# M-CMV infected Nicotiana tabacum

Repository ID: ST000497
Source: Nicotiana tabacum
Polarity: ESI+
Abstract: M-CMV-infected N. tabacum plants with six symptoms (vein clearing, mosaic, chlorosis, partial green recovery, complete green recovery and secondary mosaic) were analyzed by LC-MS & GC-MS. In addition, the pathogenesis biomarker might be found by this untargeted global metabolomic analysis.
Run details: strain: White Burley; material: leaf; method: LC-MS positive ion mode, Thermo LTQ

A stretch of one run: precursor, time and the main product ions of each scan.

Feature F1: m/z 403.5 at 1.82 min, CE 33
mz  RelativeIntensity
145.1  50
163.0  254
218.1  33
224.2  373
233.1  1000
242.1  99
288.4  62
305.0  618
307.1  34
313.8  406
325.0  36
385.6  52
386.2  193
391.4  45

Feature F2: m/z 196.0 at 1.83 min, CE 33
mz  RelativeIntensity
163.1  124
163.9  1000
177.1  47
178.2  58
179.1  28
181.8  52

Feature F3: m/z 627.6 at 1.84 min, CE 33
mz  RelativeIntensity
188.2  31
219.2  278
220.2  41
391.4  33
465.5  35
544.5  575
545.5  166
570.6  1000
571.5  295
584.5  212
585.5  65
596.5  51

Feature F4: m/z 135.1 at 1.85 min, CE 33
mz  RelativeIntensity
88.8  1000
107.0  23
135.1  259

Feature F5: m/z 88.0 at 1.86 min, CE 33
mz  RelativeIntensity
87.1  85
88.0  1000

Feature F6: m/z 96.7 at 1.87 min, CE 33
mz  RelativeIntensity
68.9  13
97.0  1000

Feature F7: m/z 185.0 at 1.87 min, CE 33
mz  RelativeIntensity
110.0  43
133.9  1000
138.9  22
166.0  48
167.0  153
168.0  50

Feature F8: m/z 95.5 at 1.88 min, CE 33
mz  RelativeIntensity
94.9  1000
95.9  693

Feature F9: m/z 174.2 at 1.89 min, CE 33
mz  RelativeIntensity
126.2  128
127.1  672
128.1  1000
156.0  43
156.9  47

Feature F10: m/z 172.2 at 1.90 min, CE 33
mz  RelativeIntensity
124.1  48
125.0  362
126.0  1000
127.0  892
154.1  28
155.1  66
156.1  33

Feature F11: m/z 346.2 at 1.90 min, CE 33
mz  RelativeIntensity
126.1  42
127.1  43
128.0  39
172.1  868
173.2  805
174.2  1000
175.1  29

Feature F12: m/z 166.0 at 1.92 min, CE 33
mz  RelativeIntensity
120.0  1000
149.0  35
